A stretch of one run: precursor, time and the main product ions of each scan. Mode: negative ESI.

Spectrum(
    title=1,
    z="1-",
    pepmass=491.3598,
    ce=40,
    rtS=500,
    ms2=[(55.8262,300),(58.3352,309),(133.5147,301),(198.6697,299),(211.3138,340),(301.7732,999)]
)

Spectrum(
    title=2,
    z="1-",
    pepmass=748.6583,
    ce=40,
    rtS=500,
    ms2=[(68.9947,71),(83.0240,999),(112.9845,84),(301.7823,69)]
)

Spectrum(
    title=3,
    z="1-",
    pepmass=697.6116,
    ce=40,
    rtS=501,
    ms2=[(61.9871,999)]
)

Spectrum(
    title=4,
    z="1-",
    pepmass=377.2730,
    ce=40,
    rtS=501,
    ms2=[(82.0886,161),(85.9064,154),(150.0029,149),(192.1183,154),(240.0422,130),(301.7792,999)]
)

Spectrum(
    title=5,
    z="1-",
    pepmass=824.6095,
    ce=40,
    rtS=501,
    ms2=[(59.0128,59),(61.9871,86),(100.9324,62),(115.9195,999),(158.9746,273),(301.7865,89)]
)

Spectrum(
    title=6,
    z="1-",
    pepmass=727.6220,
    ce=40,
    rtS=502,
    ms2=[(61.9871,999)]
)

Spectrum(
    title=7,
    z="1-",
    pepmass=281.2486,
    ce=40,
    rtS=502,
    ms2=[(228.8117,7),(281.2486,999)]
)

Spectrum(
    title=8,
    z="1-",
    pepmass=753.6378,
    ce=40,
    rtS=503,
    ms2=[(61.9870,999),(88.0028,818),(110.1400,42),(301.8050,196),(569.4094,45),(705.6363,47)]
)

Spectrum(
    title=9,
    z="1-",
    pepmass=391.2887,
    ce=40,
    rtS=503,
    ms2=[(59.0125,999)]
)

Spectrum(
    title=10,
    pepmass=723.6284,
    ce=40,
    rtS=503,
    ms2=[(57.9746,183),(61.9871,999),(88.0028,130),(301.7950,82),(581.2313,38)]
)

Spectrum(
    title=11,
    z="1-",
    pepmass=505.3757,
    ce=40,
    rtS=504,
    ms2=[(59.0125,999),(301.7805,125),(445.3544,87)]
)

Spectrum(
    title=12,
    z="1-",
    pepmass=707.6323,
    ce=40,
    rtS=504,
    ms2=[(59.0126,82),(61.9872,272),(84.9611,62),(110.1056,58),(301.7823,492),(337.3485,181),(664.6243,999)]
)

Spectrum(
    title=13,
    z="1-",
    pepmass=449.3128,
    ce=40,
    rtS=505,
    ms2=[(55.9693,954),(301.7921,993),(405.4347,999),(432.5258,958)]
)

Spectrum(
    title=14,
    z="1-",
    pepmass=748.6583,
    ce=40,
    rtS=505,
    ms2=[(68.9945,68),(83.0239,999),(112.9843,82),(301.7708,54),(301.8146,47)]
)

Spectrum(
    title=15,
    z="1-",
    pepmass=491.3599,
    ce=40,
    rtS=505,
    ms2=[(56.0658,834),(204.2040,843),(237.0641,959),(301.8033,999)]
)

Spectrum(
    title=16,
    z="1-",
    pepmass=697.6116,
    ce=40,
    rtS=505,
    ms2=[(61.9870,999)]
)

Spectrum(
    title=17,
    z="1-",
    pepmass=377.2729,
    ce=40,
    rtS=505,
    ms2=[(118.0442,707),(166.9066,618),(301.7846,999),(307.2890,779)]
)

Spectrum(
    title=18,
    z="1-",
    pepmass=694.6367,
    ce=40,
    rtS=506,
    ms2=[(59.0126,677),(209.9941,91),(301.8082,303),(378.3737,245),(392.3920,102),(465.0679,91),(634.6138,999)]
)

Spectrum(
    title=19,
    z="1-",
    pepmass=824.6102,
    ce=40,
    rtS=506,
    ms2=[(61.9873,239),(115.9195,999),(117.9228,62),(158.9742,292),(301.7951,342),(427.1811,65)]
)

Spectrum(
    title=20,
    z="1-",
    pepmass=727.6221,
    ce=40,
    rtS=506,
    ms2=[(61.9870,999)]
)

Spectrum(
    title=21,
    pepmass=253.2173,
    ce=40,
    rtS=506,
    ms2=[(53.9822,14),(253.2172,999)]
)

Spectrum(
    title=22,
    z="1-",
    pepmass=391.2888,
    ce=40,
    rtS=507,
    ms2=[(59.0125,999)]
)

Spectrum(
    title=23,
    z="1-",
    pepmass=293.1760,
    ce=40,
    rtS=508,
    ms2=[(71.0128,78),(96.9588,145),(136.0882,158),(177.0916,63),(192.1148,183),(193.1588,388),(205.1230,66),(220.1467,478),(221.1544,999),(236.1050,666),(249.1870,145),(293.1764,370)]
)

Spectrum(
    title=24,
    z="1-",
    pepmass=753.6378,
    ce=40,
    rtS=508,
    ms2=[(61.9871,999),(301.7870,73)]
)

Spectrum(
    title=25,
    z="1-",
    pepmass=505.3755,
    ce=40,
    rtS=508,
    ms2=[(59.0126,999),(292.7558,30),(301.7810,147),(445.3566,71)]
)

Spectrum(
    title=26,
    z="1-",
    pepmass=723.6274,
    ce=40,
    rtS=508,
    ms2=[(61.9871,999),(301.7897,31)]
)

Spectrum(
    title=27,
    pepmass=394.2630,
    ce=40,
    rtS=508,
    ms2=[(59.0124,180),(61.9871,999),(73.0504,158),(142.0014,188),(253.2498,157),(275.3139,179),(301.7779,221)]
)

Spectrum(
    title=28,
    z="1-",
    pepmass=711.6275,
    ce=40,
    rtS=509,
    ms2=[(61.9870,999),(301.7776,53)]
)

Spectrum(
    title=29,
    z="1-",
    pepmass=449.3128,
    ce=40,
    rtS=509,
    ms2=[(121.1378,315),(130.9203,318),(223.9044,419),(301.7707,999),(301.8117,748),(398.8925,410)]
)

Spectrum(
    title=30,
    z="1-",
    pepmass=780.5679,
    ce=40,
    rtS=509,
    ms2=[(61.9870,999),(68.9603,37),(152.1157,40),(179.8671,34),(301.7884,69),(689.4865,37)]
)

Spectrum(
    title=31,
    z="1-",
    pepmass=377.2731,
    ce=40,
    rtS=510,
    ms2=[(85.9374,467),(94.9113,449),(125.1320,466),(217.1479,450),(221.1885,430),(301.7717,999)]
)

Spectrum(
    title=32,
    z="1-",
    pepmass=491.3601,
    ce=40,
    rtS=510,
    ms2=[(53.9658,139),(161.0190,146),(188.9562,156),(301.7799,999)]
)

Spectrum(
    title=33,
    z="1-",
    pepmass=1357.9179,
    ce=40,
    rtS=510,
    ms2=[(96.9681,44),(150.8908,49),(152.9948,472),(170.1329,45),(187.7930,41),(253.2174,999),(267.2356,256),(281.2482,61),(301.8040,70),(389.2107,153),(403.2223,59),(643.4376,237),(657.4454,240),(802.6343,46),(1334.3131,54),(1357.9132,823)]
)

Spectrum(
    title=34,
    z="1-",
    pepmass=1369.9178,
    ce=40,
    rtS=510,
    ms2=[(96.9685,71),(113.8754,36),(152.9947,628),(227.2013,89),(236.2436,36),(251.2013,123),(253.2173,965),(279.2328,218),(281.2491,149),(301.7829,75),(305.2487,47),(389.2108,181),(407.2185,60),(617.4275,65),(641.4155,59),(643.4341,215),(669.4487,179),(671.4689,127),(1369.9174,999)]
)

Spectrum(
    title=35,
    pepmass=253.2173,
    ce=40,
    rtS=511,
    ms2=[(77.0117,12),(253.2174,999)]
)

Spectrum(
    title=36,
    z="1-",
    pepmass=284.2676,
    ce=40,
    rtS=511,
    ms2=[(77.3902,40),(151.5751,48),(250.9033,47),(284.2674,999)]
)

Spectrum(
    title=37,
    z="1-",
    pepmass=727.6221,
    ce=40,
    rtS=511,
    ms2=[(61.9870,999),(87.9634,51),(301.7979,78),(382.9666,59)]
)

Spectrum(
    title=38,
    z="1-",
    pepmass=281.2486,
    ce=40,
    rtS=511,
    ms2=[(196.1944,6),(281.2485,999)]
)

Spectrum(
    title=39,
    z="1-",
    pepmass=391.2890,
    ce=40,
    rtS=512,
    ms2=[(59.0125,999)]
)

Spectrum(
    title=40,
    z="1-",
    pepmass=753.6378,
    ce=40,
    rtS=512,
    ms2=[(61.9871,999),(74.9385,39),(98.0012,41),(164.2155,42),(301.7892,76),(576.8660,43)]
)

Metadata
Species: Homo sapiens; Rickettsia parkeri
MS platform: Thermo Q Exactive HF hybrid Orbitrap
Sample: material: A549 cells; time: 4 days; treatment: Rickettsia parkeri infection; strain: A549
Title: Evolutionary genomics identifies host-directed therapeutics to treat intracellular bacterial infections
